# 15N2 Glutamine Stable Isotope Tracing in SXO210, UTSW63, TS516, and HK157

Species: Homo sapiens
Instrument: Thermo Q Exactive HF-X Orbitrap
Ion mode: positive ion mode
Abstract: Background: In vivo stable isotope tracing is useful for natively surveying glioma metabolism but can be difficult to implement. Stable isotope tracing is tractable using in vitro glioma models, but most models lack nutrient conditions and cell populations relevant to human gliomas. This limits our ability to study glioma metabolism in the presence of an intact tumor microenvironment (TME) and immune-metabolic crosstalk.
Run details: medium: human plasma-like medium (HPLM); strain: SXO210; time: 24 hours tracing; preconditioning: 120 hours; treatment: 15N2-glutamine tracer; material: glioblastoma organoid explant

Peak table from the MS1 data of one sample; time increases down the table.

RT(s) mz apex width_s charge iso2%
318 244.190 3.0e5 19 1 -
318 212.100 1.2e5 42 - -
318 300.778 8.9e4 36 - -
318 154.159 4.9e4 21 - -
318 526.429 4.8e4 29 - -
318 200.164 4.6e4 14 - -
318 144.065 3.5e4 15 - -
319 132.065 6.1e4 26 - -
319 212.164 5.0e4 20 - -
319 212.038 5.0e4 24 - -
319 399.249 4.8e4 15 - -
319 241.203 4.7e4 13 - -
319 505.219 4.5e4 26 - -
320 144.927 4.8e5 15 - -
320 423.204 8.2e4 10 - -
320 194.153 7.7e4 34 - -
320 320.872 5.3e4 31 - -
321 250.179 1.5e5 12 - -
321 194.102 7.7e4 12 - -
321 244.117 5.7e4 9 - -
321 138.055 5.1e4 16 - -
321 423.180 4.4e4 19 - -
321 139.988 4.4e4 36 - -
321 402.226 3.2e4 12 - -
322 125.071 6.9e5 29 - -
322 122.081 6.6e5 40 - -
322 300.277 2.4e5 24 - -
322 222.148 2.0e5 8 - -
322 184.112 8.9e4 8 - -
322 88.050 8.7e4 9 - -
322 162.112 7.2e4 10 - -
322 599.546 6.8e4 8 - -
322 128.070 6.8e4 24 - -
322 202.143 6.7e4 7 - -
322 195.087 5.2e4 9 - -
322 168.113 4.9e4 12 - -
322 468.387 3.8e4 24 - -
322 213.195 3.8e4 14 - -
322 570.455 3.7e4 31 - -
322 85.076 3.7e4 26 - -
322 101.059 3.4e4 29 - -
323 146.081 1.7e5 12 - -
323 212.098 1.7e5 9 - -
323 225.202 1.3e5 23 - -
323 397.304 1.2e5 28 - -
323 182.190 1.0e5 21 - -
323 131.081 9.6e4 21 - -
323 150.115 7.6e4 13 - -
323 206.128 6.5e4 17 - -
323 185.164 6.4e4 21 - -
323 152.070 5.2e4 17 - -
323 240.195 4.4e4 14 - -
323 188.164 4.3e4 26 - -
325 144.101 2.1e5 8 - -
325 236.164 1.1e5 6 - -
325 156.102 9.5e4 12 - -
325 212.088 7.1e4 9 - -
325 174.112 6.7e4 9 - -
325 388.253 5.7e4 12 - -
325 139.018 3.4e4 24 - -
326 322.909 7.8e4 34 - -
326 206.066 7.2e4 9 - -
326 196.094 6.1e4 15 - -
326 74.061 4.2e4 20 - -
326 186.034 4.2e4 14 - -
326 198.185 4.0e4 14 - -
326 126.066 3.3e4 9 - -
327 212.101 1.0e5 26 - -
327 592.330 7.0e4 12 - -
327 252.143 4.7e4 10 - -
327 433.329 4.1e4 15 - -
328 348.237 1.5e5 10 - -
328 120.127 9.5e4 12 - -
328 164.108 8.5e4 12 - -
328 120.077 8.3e4 13 - -
328 179.126 6.3e4 40 - -
328 139.075 3.6e4 13 - -
328 120.109 3.4e4 7 - -
329 302.195 8.0e4 15 - -
329 192.138 6.9e4 12 - -
329 98.071 5.8e4 13 - -
329 180.138 5.0e4 13 - -
329 179.063 4.4e4 30 - -
329 283.174 4.0e4 20 - -
329 224.063 3.2e4 34 - -
330 246.205 8.2e4 14 - -
330 386.152 4.4e4 35 - -
330 234.917 4.0e4 13 - -
332 150.078 6.1e4 17 - -
332 212.032 4.4e4 26 - -
332 120.080 4.1e4 20 - -
333 129.066 4.1e5 7 - -
333 112.050 2.4e5 9 - -
333 304.210 1.5e5 13 - -
333 208.117 4.7e4 24 - -
334 76.076 2.2e5 9 - -
334 199.658 1.3e5 16 - -
334 274.164 1.3e5 21 - -
334 193.133 5.7e4 16 - -
334 452.393 3.5e4 9 - -
335 327.263 4.5e4 13 - -
336 146.117 4.9e5 9 1 -
336 260.185 4.5e4 17 - -
336 150.127 4.3e4 26 - -
336 270.147 3.9e4 6 - -
337 106.086 4.5e5 10 - -
337 163.053 2.0e5 9 - -
337 262.200 1.7e5 24 1 -
337 271.142 9.6e4 12 - -
339 102.127 3.1e5 12 - -
339 103.054 8.7e4 13 - -
339 142.159 6.6e4 10 - -
339 86.071 4.3e4 9 - -
340 128.143 6.0e4 13 - -
340 249.122 4.7e4 8 - -
341 198.159 7.0e5 10 - -
341 131.118 9.3e4 12 - -
342 118.078 7.8e4 9 - -
342 404.174 6.6e4 8 - -
342 296.102 6.3e4 7 - -
342 162.899 6.0e4 8 - -
342 168.945 4.9e4 6 - -
342 578.315 4.1e4 6 - -
342 238.128 4.0e4 17 - -
342 98.919 3.4e4 9 - -
343 334.221 5.3e5 8 - -
343 188.128 2.6e5 8 - -
343 232.144 1.7e5 14 - -
343 213.123 1.7e5 81 - -
343 146.153 1.2e5 7 - -
343 123.116 7.3e4 6 - -
343 121.065 4.0e4 42 - -
344 119.083 1.3e5 5 - -
346 177.134 7.2e5 8 - -
346 136.096 4.3e5 6 - -
346 116.107 1.8e5 9 - -
346 176.139 1.7e5 13 - -
346 88.112 1.6e5 7 - -
346 373.097 1.1e5 10 - -
346 248.169 1.0e5 6 - -
346 316.079 7.9e4 7 - -
347 199.180 3.1e5 14 - -
348 109.076 1.3e5 12 - -
349 144.927 7.4e5 31 - -
349 160.901 6.3e5 19 - -
349 120.129 5.0e5 12 - -
349 446.119 4.5e5 6 - -
349 166.122 3.8e5 10 - -
349 185.164 3.4e5 12 - -
349 136.021 2.9e5 12 - -
349 117.770 1.5e5 8 - -
349 168.149 1.3e5 15 - -
350 114.073 2.3e5 15 - -
350 313.142 1.9e5 24 - -
350 458.345 1.5e5 25 - -
350 130.122 1.3e5 15 - -
350 77.848 1.0e5 14 - -
351 371.100 5.7e5 63 1 -
351 72.081 3.9e5 6 - -
351 225.199 2.8e5 12 - -
351 295.102 2.3e5 71 - -
351 279.092 2.2e5 12 - -
351 300.469 2.1e5 10 - -
351 369.121 1.6e5 34 - -
351 430.087 1.5e5 20 - -
351 311.133 1.3e5 25 - -
352 225.202 6.9e5 10 - -
352 117.785 4.4e5 12 - -
352 161.132 4.1e5 12 - -
352 464.143 3.7e5 12 - -
352 355.069 1.9e5 18 - -
352 94.929 1.8e5 25 - -
352 199.001 1.5e5 18 - -
352 319.053 1.4e5 15 - -
352 77.803 1.4e5 13 - -
352 118.476 1.3e5 10 - -
352 328.161 1.2e5 16 - -
352 193.001 9.7e4 9 - -
354 113.107 3.6e5 12 - -
354 116.107 3.4e5 6 - -
354 166.107 3.2e5 13 - -
354 161.164 3.1e5 14 - -
354 385.152 2.4e5 20 - -
354 116.070 1.8e5 13 - -
355 420.004 1.8e5 6 - -
355 152.107 1.1e5 12 - -
355 335.027 8.8e4 13 - -
356 293.894 2.4e5 9 - -
356 224.891 1.5e5 7 - -
356 157.097 1.4e5 8 - -
356 394.846 1.3e5 7 - -
356 404.031 1.0e5 6 - -
357 107.966 6.8e5 10 - -
357 111.091 6.0e5 8 - -
357 118.133 6.0e5 13 - -
357 130.159 1.9e5 12 - -
357 195.122 1.0e5 6 - -
358 123.940 3.8e5 16 - -
358 178.133 2.2e5 12 - -
358 148.096 1.8e5 7 - -
358 378.872 1.3e5 8 - -
358 277.921 1.2e5 6 - -
358 225.029 1.2e5 8 - -
358 74.097 1.1e5 7 - -
358 74.099 8.5e4 5 - -
358 74.092 7.7e4 6 - -
358 143.117 6.9e4 6 - -
358 232.201 5.7e4 5 - -
358 232.936 5.3e4 7 - -
359 75.100 6.9e5 7 - -
359 140.001 4.2e5 10 - -
359 208.917 2.1e5 10 - -
359 192.944 1.8e5 8 - -
359 74.108 1.7e5 7 - -
359 74.098 1.4e5 6 - -
359 184.002 1.3e5 6 - -
359 74.093 9.0e4 3 - -
359 248.910 8.0e4 10 - -
359 174.123 6.2e4 8 - -
359 452.320 5.0e4 19 - -
361 72.081 6.4e5 10 - -
361 74.084 1.5e5 10 - -
361 125.107 1.4e5 15 - -
361 309.868 1.4e5 9 - -
361 76.039 1.4e5 71 - -
361 162.112 8.8e4 5 - -
361 77.792 3.3e4 6 - -
362 87.091 1.4e5 10 - -
362 265.955 4.1e4 9 - -
362 332.330 4.1e4 38 - -
363 615.259 5.9e4 14 - -
363 320.206 5.3e4 9 - -
363 231.142 4.8e4 10 - -
363 528.407 4.7e4 15 - -
363 336.192 4.4e4 10 - -
363 151.096 3.9e4 10 - -
364 188.175 2.9e5 14 - -
364 160.096 1.6e5 13 - -
364 190.107 5.9e4 9 - -
364 196.096 5.6e4 6 - -
364 268.089 5.1e4 12 - -
365 101.107 1.6e5 31 - -
365 99.091 1.0e5 13 - -
366 205.943 3.6e4 6 - -
367 183.024 5.5e4 26 - -
367 112.895 4.0e4 22 - -
367 383.216 3.5e4 10 - -
367 281.050 3.2e4 14 - -
369 207.017 4.7e4 58 - -
370 296.101 3.7e4 50 - -
371 108.057 3.3e4 27 - -
372 96.922 4.7e4 17 - -
372 220.970 4.3e4 14 - -
372 165.002 4.2e4 33 - -
372 155.118 3.7e4 20 - -
372 182.190 3.2e4 9 - -
374 205.097 2.1e5 13 1 -
374 181.031 7.3e4 17 - -
374 416.211 4.0e4 14 - -
376 188.070 2.1e5 12 - -
376 248.148 4.3e4 9 - -
376 221.074 4.1e4 17 - -
378 212.098 8.2e4 16 - -
378 198.160 6.0e4 19 - -
378 150.058 5.5e4 9 - -
378 344.226 3.5e4 19 - -
378 236.149 3.2e4 15 - -
379 104.992 5.4e5 22 - -
379 271.142 1.0e5 16 - -
379 163.003 9.3e4 27 - -
379 206.139 8.7e4 15 - -
379 156.113 4.8e4 30 - -
379 168.065 3.8e4 19 - -
379 212.103 3.5e4 19 - -
379 216.170 3.3e4 19 - -
379 438.377 3.2e4 36 - -
380 197.000 1.0e5 7 - -
380 157.169 3.5e4 20 - -
381 111.039 5.7e4 23 - -
381 245.971 3.3e4 43 - -
383 195.120 1.0e5 16 - -
383 232.201 5.7e4 17 - -
383 287.243 4.7e4 30 - -
383 172.133 4.0e4 22 - -
383 174.148 3.9e4 7 - -
384 112.099 2.3e5 9 - -
384 205.998 8.7e4 59 - -
384 179.994 4.6e4 37 - -
384 383.216 3.3e4 14 - -
385 236.944 4.2e4 50 - -
386 206.077 1.1e5 51 - -
386 176.875 1.1e5 30 - -
386 306.857 7.6e4 19 - -
386 294.928 4.9e4 57 - -
386 136.096 4.7e4 8 - -
386 82.065 3.3e4 12 - -
387 178.143 4.2e5 16 1 -
387 250.891 1.6e5 57 - -
387 161.164 1.4e5 23 - -
387 200.996 1.2e5 56 - -
387 139.988 4.7e4 29 - -
387 208.132 3.9e4 27 - -
387 420.317 3.5e4 13 - -
387 263.984 3.2e4 21 - -
388 222.054 7.1e5 58 - -
388 155.154 1.0e5 5 - -
388 136.940 8.4e4 33 - -
388 85.076 6.4e4 48 - -
388 134.081 4.9e4 14 - -
388 240.064 4.1e4 21 - -
388 400.892 3.9e4 40 - -
388 146.018 3.4e4 22 - -
390 208.990 6.2e5 67 - -
390 154.005 3.2e5 20 - -
390 234.133 2.9e5 8 1 -
390 139.086 3.8e4 24 - -
390 484.383 3.4e4 19 - -
391 332.044 5.0e4 23 - -
392 353.115 4.2e5 9 1 -
392 164.128 2.0e5 54 - -
392 73.076 7.4e4 13 - -
392 309.125 6.5e4 8 - -
392 375.097 4.0e4 8 - -
393 134.117 3.7e5 28 1 -
393 139.017 1.1e5 24 - -
393 372.185 6.6e4 10 - -
393 342.908 5.5e4 20 - -
393 366.869 3.7e4 16 - -
393 88.087 3.4e4 12 - -
394 147.076 3.4e5 13 - -
394 224.127 7.5e4 38 - -
394 234.917 7.2e4 7 - -
394 186.995 7.2e4 5 - -
394 138.091 4.5e4 27 - -
395 162.899 9.9e4 36 - -
395 98.975 7.7e4 15 - -
395 84.081 6.2e4 15 - -
395 81.988 4.2e4 50 - -
395 358.881 4.1e4 26 - -
397 182.031 3.2e5 54 1 -
397 276.879 4.3e4 21 - -
398 199.038 4.9e5 51 - -
398 72.081 3.8e5 12 - -
398 70.065 1.7e5 8 - -
398 158.012 1.5e5 47 - -
398 86.071 1.0e5 23 - -
398 270.147 9.2e4 21 - -
398 72.081 9.1e4 13 - -
398 97.991 6.7e4 19 - -
398 165.965 6.4e4 29 - -
398 296.105 3.7e4 9 - -
398 212.152 3.5e4 52 - -
398 142.097 3.2e4 29 - -
399 266.865 1.3e5 59 - -
399 181.033 1.0e5 36 - -
399 304.007 4.4e4 22 - -
399 92.057 3.3e4 13 - -
400 188.175 2.7e5 56 - -
400 167.048 1.2e5 49 - -
400 181.031 1.1e5 13 - -
400 237.978 6.4e4 29 - -
400 427.910 5.5e4 38 - -
400 167.964 4.9e4 62 - -
400 210.997 4.5e4 24 - -
400 180.983 4.2e4 50 - -
400 229.154 3.9e4 7 - -
401 199.001 3.4e5 65 1 -
401 105.042 2.7e5 67 - -
401 118.084 6.8e4 5 - -
401 183.061 6.6e4 59 - -
401 372.829 5.2e4 28 - -
401 212.103 3.9e4 6 - -
401 212.153 3.6e4 37 - -
402 79.990 4.9e5 66 - -
402 207.992 1.0e5 26 - -
402 112.978 9.2e4 28 - -
402 204.122 8.1e4 8 - -
402 146.925 6.6e4 45 - -
402 162.008 4.5e4 21 - -
404 248.196 1.3e5 7 - -
404 180.978 1.3e5 41 - -
404 198.025 7.7e4 5 - -
404 316.079 7.3e4 26 - -
404 181.033 7.1e4 7 - -
404 357.066 3.5e4 6 - -
405 98.071 4.5e4 26 - -
405 202.969 4.2e4 40 - -
405 113.090 4.0e4 8 - -
405 165.065 3.8e4 14 - -
406 110.060 3.9e4 36 - -
406 130.050 3.7e4 12 - -
406 356.069 3.2e4 10 - -
407 164.091 4.4e5 10 - -
407 261.087 8.3e4 13 - -
407 212.101 7.9e4 10 - -
407 448.116 5.7e4 38 - -
407 297.159 4.3e4 16 - -
407 211.969 4.2e4 8 - -
407 238.128 3.6e4 14 - -
407 212.038 3.6e4 40 - -
